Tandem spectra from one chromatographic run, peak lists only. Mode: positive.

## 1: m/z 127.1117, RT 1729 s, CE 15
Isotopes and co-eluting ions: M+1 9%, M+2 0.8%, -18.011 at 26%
(96.8232, 100).

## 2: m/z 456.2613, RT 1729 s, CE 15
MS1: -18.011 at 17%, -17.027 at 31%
(113.0607, 100) / (154.0863, 96) / (136.0629, 85) / (99.0096, 58) / (300.8847, 53) / (425.2081, 52) / (120.0793, 48) / (119.0839, 47) / (131.0692, 43) / (405.2873, 43) / (124.0833, 40) / (69.0709, 39) / (131.0778, 39) / (366.7188, 39) / (176.1487, 38) / (274.2160, 38) / (386.9261, 37) / (153.0900, 36) / (312.0505, 36) / (439.3380, 36) / (118.0299, 34) / (241.1483, 33) / (365.0508, 33) / (288.1566, 32) / (438.2776, 32) / (295.9634, 31) / (317.1714, 30) / (379.0500, 30) / (439.1730, 30) / (172.0694, 29) / (329.9567, 29) / (187.1505, 28) / (113.0563, 28) / (180.9767, 27) / (423.2396, 27) / (186.1265, 26).

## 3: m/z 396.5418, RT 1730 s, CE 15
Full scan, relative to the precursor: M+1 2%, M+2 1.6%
(78.0162, 100) / (343.4149, 99) / (334.0220, 82) / (269.0974, 75) / (175.8786, 74) / (288.8608, 64) / (94.8548, 61) / (339.9557, 60) / (347.4139, 60) / (293.2411, 58) / (111.0469, 53) / (163.0347, 53) / (283.0312, 52) / (381.0783, 52) / (386.9371, 52) / (357.4427, 52) / (381.2872, 52) / (121.0664, 51) / (80.9893, 49) / (59.9933, 48) / (319.3353, 48) / (51.9871, 47) / (61.0859, 45) / (100.1131, 44) / (379.1844, 44) / (63.0878, 43) / (174.1068, 43) / (210.1512, 43) / (109.1009, 42) / (336.1829, 42) / (364.1848, 42) / (119.0322, 41) / (315.6844, 41) / (137.0918, 40) / (159.0793, 40) / (205.0941, 39).

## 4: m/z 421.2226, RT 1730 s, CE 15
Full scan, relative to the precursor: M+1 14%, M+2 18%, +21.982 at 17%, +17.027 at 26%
(421.2164, 100) / (421.2282, 86) / (304.1674, 73) / (239.9280, 59) / (181.1238, 54) / (133.1015, 53) / (354.8718, 49) / (149.0623, 48) / (232.0679, 44) / (345.1973, 44) / (344.2325, 43) / (379.2757, 43) / (121.0274, 42) / (137.0559, 40) / (296.8137, 40) / (239.0581, 39) / (321.1461, 38) / (82.0672, 35) / (187.1492, 35) / (315.1031, 35) / (316.9982, 34) / (342.0409, 34) / (65.0385, 33) / (123.1167, 33) / (281.0093, 33) / (101.0226, 33) / (114.0926, 32) / (318.2193, 31) / (344.2113, 31) / (361.2318, 31) / (258.0504, 29) / (339.2296, 29) / (84.0448, 28) / (125.0966, 28) / (301.3582, 28) / (315.1392, 26).

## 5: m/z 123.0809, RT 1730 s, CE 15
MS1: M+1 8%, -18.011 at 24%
(123.0815, 100) / (111.0544, 53) / (69.0362, 44) / (80.9543, 33).

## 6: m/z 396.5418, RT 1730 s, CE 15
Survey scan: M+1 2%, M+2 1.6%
(226.2121, 100) / (103.0534, 80) / (188.1085, 70) / (335.1727, 67) / (381.2843, 62) / (169.9775, 53) / (300.8839, 53) / (307.3572, 48) / (205.9363, 46) / (289.1772, 46) / (297.2997, 45) / (122.9445, 44) / (154.0950, 37) / (220.1198, 36) / (219.1089, 33) / (296.2184, 32) / (259.1715, 31) / (195.1026, 29) / (163.0427, 26) / (382.2875, 25) / (220.1494, 24) / (282.8727, 24) / (289.1067, 24) / (167.8734, 23) / (89.0585, 23) / (136.0597, 22) / (358.9466, 21) / (150.1385, 20) / (283.0911, 20) / (313.0474, 20) / (225.1616, 19) / (231.0643, 18) / (297.2487, 18) / (307.9581, 18) / (95.0856, 17) / (131.0882, 17).

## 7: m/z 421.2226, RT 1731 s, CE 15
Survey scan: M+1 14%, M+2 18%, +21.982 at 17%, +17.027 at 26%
(299.1906, 100) / (388.1444, 100) / (294.1352, 78) / (361.1985, 78) / (376.3231, 73) / (171.1210, 72) / (361.2192, 70) / (243.1339, 68) / (226.0939, 65) / (421.2182, 65) / (246.9043, 63) / (198.1485, 62) / (361.2432, 60) / (253.1953, 58) / (207.0933, 55) / (281.0490, 55) / (334.8963, 53) / (161.1327, 52) / (364.8299, 48) / (83.0858, 47) / (253.7536, 47) / (144.0948, 45) / (189.0960, 40) / (344.0409, 40) / (107.0495, 38) / (151.0285, 38) / (213.1269, 38) / (114.0881, 37) / (183.1152, 37) / (187.1237, 37) / (81.0743, 35) / (310.7933, 33) / (323.1476, 33) / (114.0551, 32) / (285.1155, 32) / (324.2343, 32).

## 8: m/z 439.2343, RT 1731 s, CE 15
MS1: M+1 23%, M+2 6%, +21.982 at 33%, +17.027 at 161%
(199.1297, 100) / (189.1351, 25) / (239.1208, 24) / (105.0705, 19) / (136.0419, 17) / (309.2809, 16) / (181.1595, 15) / (311.0347, 15) / (194.1180, 15) / (409.2306, 14) / (422.1621, 14) / (321.8122, 14) / (390.8132, 14) / (282.8398, 13) / (323.1898, 13) / (407.1196, 13) / (439.2284, 13) / (169.0954, 13) / (401.1094, 13) / (406.3000, 12) / (330.0997, 11) / (400.4140, 11) / (115.0777, 11) / (331.1275, 11) / (96.0741, 11) / (342.2038, 10) / (132.0695, 10) / (161.1116, 10) / (220.9786, 10) / (276.1245, 9) / (298.0464, 9) / (420.0287, 9) / (200.1079, 9) / (342.3874, 9) / (344.2787, 9) / (295.1468, 9).

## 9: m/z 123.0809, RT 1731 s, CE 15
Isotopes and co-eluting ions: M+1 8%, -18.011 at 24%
(81.0724, 100) / (106.0818, 74) / (123.0818, 71) / (121.0652, 52).

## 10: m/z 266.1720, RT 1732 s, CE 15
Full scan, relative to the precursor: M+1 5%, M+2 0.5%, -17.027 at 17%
(213.1216, 100) / (114.1347, 92) / (106.9456, 66) / (91.0550, 56) / (205.1877, 53) / (73.0475, 51) / (167.0858, 47) / (260.9232, 45) / (78.0470, 44) / (222.1026, 44) / (154.0802, 42) / (157.0719, 42) / (225.0029, 42) / (165.0702, 40) / (181.1067, 39) / (223.0676, 39) / (161.1313, 39) / (95.0889, 38) / (134.1065, 38) / (177.0182, 38) / (241.0661, 38) / (119.0859, 36) / (147.0846, 36) / (92.0596, 34) / (124.1164, 34) / (114.9161, 31) / (226.0446, 31) / (133.1692, 30) / (146.0670, 26) / (162.0898, 23) / (184.0303, 22) / (156.0875, 21) / (161.1091, 21) / (233.1295, 21) / (81.0724, 18) / (223.0791, 18).

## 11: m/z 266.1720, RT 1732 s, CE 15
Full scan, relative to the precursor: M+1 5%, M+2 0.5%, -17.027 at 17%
(213.0332, 100) / (73.0475, 71) / (138.0145, 69) / (121.1047, 67) / (149.0942, 66) / (168.0923, 63) / (225.0378, 56) / (230.7820, 54) / (202.7655, 53) / (108.0840, 51) / (252.1928, 51) / (119.0868, 47) / (120.0800, 44) / (111.0804, 43) / (186.1056, 43) / (79.0527, 40) / (170.1082, 37) / (171.1962, 37) / (195.1128, 37) / (165.0723, 36) / (209.1164, 36) / (236.1542, 36) / (91.0536, 34) / (172.0876, 33) / (147.0835, 31) / (149.0613, 30) / (228.1409, 30) / (103.0537, 29) / (213.0953, 29) / (251.1410, 29) / (95.0826, 27) / (131.0837, 27) / (149.0834, 27) / (184.0512, 27) / (223.1140, 27) / (237.0585, 27).

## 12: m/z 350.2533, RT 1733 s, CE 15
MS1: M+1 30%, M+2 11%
(115.0941, 100) / (87.0654, 66) / (115.0575, 55) / (87.0611, 47) / (277.7072, 43) / (143.0918, 43) / (89.0421, 39) / (309.9294, 38) / (171.1223, 34) / (345.8228, 30) / (59.0302, 29) / (100.1141, 28) / (131.8384, 28) / (219.9644, 27) / (331.1752, 27) / (230.1223, 25) / (187.2393, 22) / (286.7364, 22) / (336.2912, 22) / (92.9789, 21) / (257.9485, 19) / (158.9484, 19) / (93.0704, 19) / (338.1037, 19) / (102.0997, 18) / (102.9983, 18) / (192.0812, 18) / (306.0865, 18) / (114.8723, 17) / (231.8961, 17) / (82.9486, 17) / (168.1066, 16) / (246.7663, 16) / (275.0614, 16) / (88.9011, 16) / (116.0950, 16).

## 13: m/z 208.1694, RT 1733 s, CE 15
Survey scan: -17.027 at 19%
(181.1009, 100) / (138.0932, 84) / (192.1365, 75) / (137.1098, 63) / (120.0849, 45) / (91.0542, 43) / (107.0836, 31) / (205.1034, 30) / (201.8236, 29) / (208.1731, 29) / (193.0593, 28) / (125.0619, 28) / (134.0736, 25) / (152.0609, 24) / (81.0696, 24) / (165.1101, 21) / (197.0469, 21) / (179.1006, 19) / (187.7732, 19) / (109.0832, 18) / (81.9319, 17) / (69.0335, 15) / (194.1087, 15) / (168.0565, 14) / (152.0657, 7).

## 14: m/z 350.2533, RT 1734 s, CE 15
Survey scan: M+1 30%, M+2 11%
(115.0942, 100) / (171.1212, 87) / (87.0641, 83) / (143.0890, 67) / (115.0575, 54) / (115.0895, 50) / (219.1807, 39) / (117.0732, 33) / (197.0990, 33) / (88.0628, 32) / (199.1129, 29) / (234.8882, 29) / (333.2312, 29) / (117.0957, 27) / (317.2126, 24) / (320.2100, 24) / (143.1270, 23) / (145.1050, 23) / (107.0517, 22) / (172.1235, 19) / (62.0135, 18) / (320.1912, 18) / (240.1035, 18) / (69.0722, 17) / (99.0438, 17) / (116.0945, 16) / (83.0116, 16) / (181.0848, 16) / (123.0804, 16) / (237.1639, 16) / (127.0741, 15) / (331.2031, 15) / (115.0985, 15) / (190.1601, 15) / (158.0975, 14) / (251.2509, 14).

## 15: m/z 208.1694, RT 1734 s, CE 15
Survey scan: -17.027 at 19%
(208.1694, 100) / (154.1924, 70) / (135.0293, 67) / (140.0661, 59) / (67.0424, 56) / (113.0590, 52) / (133.0305, 52) / (149.0995, 50) / (154.0796, 48) / (105.0325, 45) / (109.0517, 44) / (179.0830, 44) / (121.0304, 42) / (169.0753, 41) / (111.0655, 39) / (138.0935, 39) / (151.0746, 35) / (163.0369, 35) / (167.1077, 35) / (165.0659, 33) / (150.0941, 32) / (192.1369, 30) / (138.0895, 30) / (152.1072, 26) / (121.1024, 24) / (109.1014, 23) / (136.0793, 23) / (165.0761, 23).

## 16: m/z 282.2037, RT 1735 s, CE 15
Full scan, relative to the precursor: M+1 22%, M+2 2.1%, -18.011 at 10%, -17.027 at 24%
(216.7961, 100) / (105.0715, 98) / (201.1663, 97) / (180.0993, 90) / (119.0858, 81) / (184.9774, 81) / (109.1014, 78) / (194.1934, 76) / (128.9341, 74) / (212.1612, 64) / (192.0920, 60) / (210.1842, 57) / (213.1647, 57) / (195.1176, 53) / (184.0362, 52) / (222.0052, 52) / (77.0387, 50) / (269.8415, 50) / (202.1995, 48) / (176.1122, 47) / (136.9561, 46) / (139.8900, 45) / (144.8104, 45) / (146.1019, 45) / (241.2325, 45) / (268.2031, 45) / (160.9737, 43) / (192.1430, 43) / (202.0722, 43) / (203.1765, 43) / (245.9730, 43) / (251.0523, 43) / (225.1231, 41) / (250.1803, 41) / (238.1770, 41) / (79.0541, 40).

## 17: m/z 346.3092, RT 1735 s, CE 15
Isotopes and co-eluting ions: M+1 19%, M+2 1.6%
(346.3076, 100) / (115.0927, 31) / (204.9356, 29) / (254.2496, 22) / (95.8761, 20) / (152.0307, 17) / (125.9946, 17) / (267.8670, 16) / (87.0612, 16) / (112.8796, 15) / (306.8313, 15) / (59.0329, 15) / (115.0592, 14) / (139.0409, 14) / (79.0261, 13) / (171.1225, 13) / (175.1015, 13) / (323.7870, 13) / (282.9029, 13) / (170.1858, 12) / (183.0502, 12) / (209.9246, 11) / (155.0214, 11) / (230.9325, 10) / (173.0973, 10) / (110.0874, 10) / (242.2169, 10) / (210.8965, 10) / (211.1107, 10) / (276.0990, 9) / (87.0671, 9) / (129.0679, 9) / (193.0334, 8) / (203.1079, 8) / (255.2633, 8) / (129.0722, 8).

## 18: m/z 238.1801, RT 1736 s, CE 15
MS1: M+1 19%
(126.0538, 100) / (121.9216, 74) / (122.9929, 73) / (97.0599, 60) / (164.1861, 47) / (136.0079, 44) / (82.9638, 42) / (210.1257, 38) / (81.0323, 37) / (71.9975, 35) / (151.0266, 33) / (126.0585, 32) / (221.2449, 31) / (84.0290, 30) / (99.0228, 30) / (208.1253, 30) / (229.0182, 29) / (115.8389, 28) / (149.0914, 28) / (106.8983, 28) / (128.1123, 27) / (168.1516, 27) / (99.9359, 27) / (176.8729, 26) / (180.9768, 26) / (194.1726, 26) / (191.9982, 26) / (220.1204, 25) / (127.0592, 24) / (209.0722, 24) / (218.9203, 23) / (178.0208, 22) / (190.0209, 22) / (194.1233, 21) / (204.7809, 21) / (114.0903, 21).

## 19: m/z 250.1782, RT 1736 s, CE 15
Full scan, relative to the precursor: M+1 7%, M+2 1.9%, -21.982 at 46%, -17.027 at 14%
(129.0716, 100) / (191.1451, 89) / (106.0738, 76) / (161.1294, 76) / (206.9632, 75) / (190.1324, 73) / (154.0668, 67) / (225.1806, 65) / (93.0669, 64) / (133.0990, 64) / (161.0952, 62) / (107.0869, 60) / (136.0853, 58) / (105.0690, 56) / (187.1535, 55) / (163.0763, 49) / (148.1191, 47) / (152.0690, 45) / (234.0491, 45) / (191.0818, 44) / (115.0518, 42) / (226.1863, 42) / (196.1694, 42) / (160.0753, 40) / (153.0687, 38) / (67.0549, 36) / (123.0653, 35) / (173.0938, 35) / (187.0945, 35) / (136.0608, 33) / (125.0945, 31) / (178.8696, 31) / (189.1651, 31) / (203.0737, 30) / (213.1607, 29) / (232.1651, 29).

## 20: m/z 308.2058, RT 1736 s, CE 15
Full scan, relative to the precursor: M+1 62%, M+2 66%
(91.0545, 100) / (73.0469, 87) / (149.0947, 86) / (143.0909, 84) / (138.0908, 66) / (180.0641, 64) / (177.0912, 60) / (115.0924, 56) / (259.1799, 52) / (219.1200, 52) / (256.1380, 50) / (102.0748, 49) / (227.2094, 47) / (230.1379, 47) / (277.1755, 47) / (246.1521, 45) / (110.0679, 39) / (231.1883, 39) / (179.1064, 39) / (152.0587, 38) / (263.1878, 37) / (186.0918, 36) / (248.9546, 34) / (105.0712, 33) / (236.1260, 33) / (156.0934, 32) / (192.1036, 32) / (219.0746, 32) / (279.8192, 32) / (234.1864, 30) / (194.1087, 30) / (201.1027, 30) / (269.1382, 30) / (111.0467, 29) / (129.9746, 29) / (161.1326, 28).

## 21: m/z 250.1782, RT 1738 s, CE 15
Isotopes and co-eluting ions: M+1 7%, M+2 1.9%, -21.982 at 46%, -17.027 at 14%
(161.0979, 100) / (178.0802, 82) / (123.0810, 71) / (205.0645, 69) / (77.0382, 65) / (234.1466, 62) / (133.1060, 62) / (199.0615, 61) / (170.0769, 59) / (157.1007, 57) / (131.0859, 56) / (121.1027, 55) / (144.0774, 52) / (145.1018, 50) / (169.1007, 49) / (236.0332, 46) / (161.1284, 45) / (120.0441, 42) / (108.0903, 39) / (225.1451, 39) / (119.0858, 39) / (189.1260, 36) / (134.1064, 35) / (99.0443, 34) / (200.1483, 32) / (122.0639, 31) / (147.1181, 31) / (159.0820, 31) / (157.0861, 30) / (159.1130, 30) / (105.0556, 30) / (135.1205, 29) / (165.1259, 29) / (194.1418, 29) / (208.1346, 29) / (224.1519, 29).

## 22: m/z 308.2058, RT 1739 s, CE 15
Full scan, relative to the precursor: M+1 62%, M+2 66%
(73.0476, 100) / (261.1088, 86) / (87.0614, 81) / (179.1049, 75) / (143.0874, 72) / (157.0922, 69) / (195.1340, 69) / (155.0828, 64) / (129.0746, 63) / (250.1539, 60) / (110.0625, 57) / (251.1395, 55) / (277.1092, 52) / (107.0889, 49) / (199.1477, 48) / (117.0702, 48) / (121.1046, 45) / (120.0798, 43) / (152.1034, 43) / (196.9635, 43) / (161.1374, 41) / (283.7265, 41) / (122.0751, 40) / (188.1303, 40) / (247.2058, 40) / (121.0637, 39) / (159.0925, 39) / (177.1124, 39) / (272.1636, 39) / (246.1143, 36) / (223.0751, 35) / (276.1582, 35) / (132.0893, 34) / (145.0646, 34) / (194.1573, 34) / (224.1296, 34).

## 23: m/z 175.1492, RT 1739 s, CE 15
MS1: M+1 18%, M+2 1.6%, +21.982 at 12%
(159.0794, 100) / (117.0737, 78) / (95.0848, 76) / (133.0634, 71) / (105.0713, 62) / (133.1015, 62) / (121.0285, 56) / (148.0712, 49) / (152.0090, 49) / (135.1181, 47) / (118.0714, 38) / (151.0514, 37) / (131.0825, 33).

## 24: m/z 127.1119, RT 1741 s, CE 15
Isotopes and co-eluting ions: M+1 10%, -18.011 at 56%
(102.0467, 100) / (112.1528, 44).

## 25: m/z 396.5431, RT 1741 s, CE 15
(107.0903, 100) / (204.1005, 98) / (145.9480, 94) / (321.0050, 87) / (155.0606, 81) / (196.7865, 79) / (375.2555, 77) / (52.0334, 75) / (93.0721, 74) / (301.0523, 73) / (273.9516, 71) / (131.1608, 69) / (220.9573, 69) / (378.2635, 66) / (383.1854, 64) / (188.1084, 63) / (339.9084, 62) / (373.8959, 61) / (71.8768, 60) / (322.4004, 60) / (378.8613, 60) / (121.0895, 59) / (138.1109, 58) / (79.8991, 55) / (141.0681, 55) / (245.8641, 54) / (348.0108, 54) / (135.1055, 53) / (283.6967, 52) / (341.9280, 52) / (310.9108, 49) / (113.8873, 48) / (69.0576, 47) / (305.1588, 46) / (339.2417, 46) / (379.3085, 46).

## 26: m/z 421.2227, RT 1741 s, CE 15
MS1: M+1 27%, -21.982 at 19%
(187.1130, 100) / (259.1608, 56) / (59.0096, 48) / (146.0278, 47) / (363.0908, 47) / (304.1891, 42) / (376.2498, 39) / (421.2196, 36) / (165.0694, 35) / (405.2122, 35) / (385.7930, 32) / (133.1010, 29) / (161.1348, 28) / (388.2172, 28) / (329.7925, 27) / (149.1316, 26) / (282.0647, 26) / (313.1733, 26) / (137.0956, 25) / (347.2670, 25) / (364.2576, 25) / (405.1510, 25) / (175.0957, 25) / (213.9863, 25) / (408.2493, 25) / (123.0463, 24) / (377.2606, 24) / (236.1070, 23) / (247.7356, 23) / (413.9969, 23) / (376.9162, 22) / (335.2201, 21) / (363.3344, 21) / (276.1752, 20) / (309.1309, 20) / (161.0968, 18).

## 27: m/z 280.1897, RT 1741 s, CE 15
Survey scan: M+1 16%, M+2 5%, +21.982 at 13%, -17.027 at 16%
(201.0463, 100) / (253.3052, 93) / (173.0501, 84) / (91.0556, 80) / (223.2242, 68) / (280.1914, 68) / (221.1351, 62) / (115.0584, 61) / (191.1042, 61) / (218.8216, 61) / (111.0538, 59) / (186.1250, 58) / (251.0596, 55) / (150.0537, 52) / (110.9980, 51) / (143.0757, 49) / (207.1078, 49) / (105.0671, 48) / (191.1421, 48) / (224.1328, 46) / (188.1084, 46) / (192.0921, 44) / (141.0945, 39) / (249.0735, 39) / (168.0621, 39) / (177.1026, 39) / (207.1019, 39) / (202.0751, 38) / (165.0716, 37) / (224.0511, 37) / (93.0714, 34) / (93.0288, 33) / (95.0861, 32) / (202.0505, 32) / (165.0920, 31) / (109.0656, 30).

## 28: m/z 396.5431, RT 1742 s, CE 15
(381.2972, 100) / (125.0969, 51) / (161.1372, 43) / (248.1102, 39) / (169.0409, 35) / (202.9116, 30) / (143.0848, 29) / (305.1430, 28) / (270.1062, 27) / (379.1842, 25) / (334.1627, 24) / (296.2904, 24) / (382.2492, 23) / (123.0800, 21) / (136.0647, 21) / (264.1384, 21) / (252.1846, 20) / (197.1166, 19) / (262.9143, 19) / (209.1163, 18) / (254.1328, 18) / (264.2502, 18) / (269.1029, 18) / (303.7326, 18) / (117.0151, 18) / (119.0848, 17) / (171.1187, 17) / (157.1034, 17) / (215.1273, 16) / (176.9670, 16) / (129.0724, 15) / (175.0458, 15) / (340.1557, 15) / (132.0579, 14) / (383.2091, 14) / (394.4622, 14).

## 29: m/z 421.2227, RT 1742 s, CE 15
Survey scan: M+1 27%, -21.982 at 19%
(84.0446, 100) / (365.1927, 100) / (215.0874, 90) / (176.0657, 86) / (113.0621, 84) / (89.0605, 83) / (363.2822, 78) / (79.0530, 74) / (145.0964, 74) / (201.0910, 74) / (158.0665, 69) / (139.0743, 67) / (353.1281, 67) / (121.1014, 66) / (388.2449, 64) / (229.0843, 62) / (115.0927, 60) / (209.1322, 60) / (234.0675, 60) / (276.1999, 60) / (277.1664, 60) / (394.8485, 60) / (320.1182, 59) / (376.2638, 57) / (217.8703, 55) / (376.2424, 55) / (333.9625, 52) / (394.7384, 52) / (179.0801, 50) / (205.0434, 50) / (227.1993, 48) / (406.2337, 48) / (267.1297, 47) / (154.0883, 45) / (191.0907, 45) / (150.0260, 41).

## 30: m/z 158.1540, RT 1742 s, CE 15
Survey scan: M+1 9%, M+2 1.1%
(121.9481, 100) / (54.9276, 76) / (57.9143, 74) / (155.9222, 64) / (138.9583, 58) / (109.1376, 56) / (97.9099, 49) / (66.0740, 47) / (132.0919, 45) / (149.1288, 43) / (133.0077, 43) / (76.0484, 42) / (96.0848, 38) / (141.0991, 36) / (102.9870, 34) / (146.0666, 33) / (145.0659, 31) / (58.9912, 31) / (84.9600, 30) / (69.0218, 27) / (51.9986, 26) / (79.0464, 26) / (137.8816, 26) / (90.0471, 24) / (116.0624, 24) / (126.9883, 24) / (143.0718, 23) / (82.1004, 22) / (107.9380, 22) / (129.8286, 22) / (156.0788, 21) / (138.9068, 21) / (84.9722, 19) / (104.9962, 19) / (135.1525, 19) / (133.9444, 18).

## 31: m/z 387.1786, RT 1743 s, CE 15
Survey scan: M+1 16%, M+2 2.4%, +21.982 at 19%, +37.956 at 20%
(105.0705, 100) / (106.0747, 14) / (284.2604, 5) / (51.0246, 5) / (239.2202, 5) / (149.0312, 4) / (79.0544, 3) / (149.0221, 3) / (153.9469, 3) / (263.1376, 3) / (103.0535, 2) / (253.1659, 2) / (145.1445, 2) / (372.2560, 2) / (285.2606, 2) / (336.1579, 2) / (144.0590, 2).

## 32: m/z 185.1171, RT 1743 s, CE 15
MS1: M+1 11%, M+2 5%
(163.0542, 100) / (118.0747, 76) / (129.0584, 73) / (141.0684, 63) / (128.0614, 59) / (129.0691, 51) / (147.1207, 51) / (171.1163, 46) / (130.0776, 44) / (79.0530, 37).

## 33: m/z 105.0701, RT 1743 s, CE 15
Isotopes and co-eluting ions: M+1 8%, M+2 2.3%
(77.0395, 100).

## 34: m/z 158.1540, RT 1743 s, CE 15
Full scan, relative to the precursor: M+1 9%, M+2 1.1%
(115.0547, 100) / (133.1017, 65) / (126.0487, 58) / (143.0817, 46) / (143.0719, 43) / (92.0576, 42) / (144.0567, 42) / (156.0833, 37) / (129.0675, 37) / (91.0557, 34) / (141.0727, 29) / (121.0640, 28) / (116.0554, 26) / (102.0907, 23) / (90.0471, 22).

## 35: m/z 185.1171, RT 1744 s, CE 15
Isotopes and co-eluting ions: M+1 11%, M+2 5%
(131.0818, 100) / (155.0856, 74) / (142.0788, 65) / (171.1359, 59) / (185.1139, 51) / (128.0614, 47) / (103.0536, 40) / (129.0712, 37) / (154.0477, 35).

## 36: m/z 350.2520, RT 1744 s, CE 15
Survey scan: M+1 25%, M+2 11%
(115.0942, 100) / (87.0635, 90) / (171.1201, 54) / (115.0561, 31) / (59.0317, 19) / (88.0634, 18) / (334.1059, 13) / (168.8990, 12) / (282.0929, 12) / (116.0973, 12) / (245.9267, 10) / (256.2084, 10) / (282.9345, 10) / (85.0113, 10) / (135.0840, 10) / (319.2294, 9) / (179.0475, 9) / (330.0465, 9) / (279.3477, 9) / (91.0209, 8) / (108.0888, 8) / (134.1317, 8) / (172.1260, 8) / (345.0426, 7) / (347.3457, 7) / (291.1083, 7) / (350.2506, 7) / (229.7734, 7) / (99.9206, 7) / (58.0029, 7) / (148.1588, 7) / (241.2884, 6) / (257.2663, 6) / (163.8984, 6) / (166.0592, 6) / (330.9987, 6).

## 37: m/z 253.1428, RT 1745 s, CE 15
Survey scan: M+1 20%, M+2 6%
(193.0184, 100) / (151.1104, 65) / (81.0704, 62) / (108.0424, 49) / (97.0650, 46) / (109.1042, 44) / (139.0748, 42) / (179.1092, 39) / (224.1460, 39) / (121.0649, 38) / (195.1385, 38) / (178.0784, 37) / (109.0298, 37) / (129.0708, 35) / (105.0698, 34) / (176.9878, 34) / (207.0305, 34) / (78.0354, 33) / (192.9834, 32) / (213.0260, 32) / (236.1440, 31) / (138.0628, 30) / (207.0677, 30) / (192.9778, 29) / (175.0104, 29) / (116.0501, 26) / (180.9097, 24) / (209.0121, 23) / (223.0310, 23) / (131.0840, 23) / (95.0849, 22) / (211.0290, 22) / (79.0542, 22) / (77.0380, 21) / (163.1502, 21) / (240.0762, 21).

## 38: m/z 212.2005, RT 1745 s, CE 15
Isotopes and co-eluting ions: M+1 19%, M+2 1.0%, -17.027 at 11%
(212.2041, 100) / (167.0846, 51) / (175.0147, 43) / (128.0638, 42) / (85.1018, 36) / (106.0382, 35) / (156.1106, 35) / (125.0960, 34) / (124.1104, 32) / (166.0748, 32) / (142.0657, 31) / (127.0543, 22) / (121.0995, 21) / (87.1057, 19) / (91.0557, 19) / (187.1079, 16) / (85.0985, 16) / (91.9673, 15) / (168.0773, 13) / (195.7834, 13).

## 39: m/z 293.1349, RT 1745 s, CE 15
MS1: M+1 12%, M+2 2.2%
(152.1080, 100) / (177.1485, 84) / (164.0705, 81) / (153.0934, 78) / (175.1115, 75) / (274.2158, 73) / (131.0860, 72) / (164.1512, 60) / (139.1129, 57) / (248.9917, 57) / (137.0630, 52) / (258.2015, 52) / (174.1310, 49) / (204.1739, 46) / (221.1133, 46) / (262.9323, 46) / (164.0771, 42) / (107.0849, 41) / (178.1220, 41) / (115.0518, 40) / (61.0111, 37) / (69.0690, 37) / (117.0716, 37) / (137.0712, 36) / (171.1186, 36) / (233.1197, 36) / (117.0675, 35) / (267.0341, 35) / (275.2208, 35) / (276.2043, 35) / (205.1000, 34) / (177.1436, 33) / (149.0916, 32) / (91.0537, 31) / (135.1172, 31) / (147.0949, 30).

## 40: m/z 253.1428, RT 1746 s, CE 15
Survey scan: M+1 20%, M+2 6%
(195.1397, 100) / (192.0061, 35) / (98.9849, 35) / (133.0148, 34) / (191.0000, 33) / (117.0702, 28) / (105.0712, 27) / (193.0128, 26) / (155.1096, 25) / (176.9833, 24) / (195.0096, 24) / (158.1133, 23) / (194.0203, 22) / (135.0444, 21) / (207.0342, 21) / (79.0542, 20) / (253.1434, 20) / (136.0757, 19) / (222.0437, 19) / (182.0703, 18) / (199.1455, 18) / (119.0104, 17) / (211.0276, 17) / (209.0094, 17) / (154.1191, 16) / (191.9975, 16) / (119.0858, 15) / (143.0535, 15) / (179.1093, 14) / (238.0839, 14) / (238.2552, 14) / (91.0556, 14) / (175.0318, 14) / (227.1019, 14) / (125.0955, 13) / (141.0735, 13).

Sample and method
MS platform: Waters SYNAPT G2-S
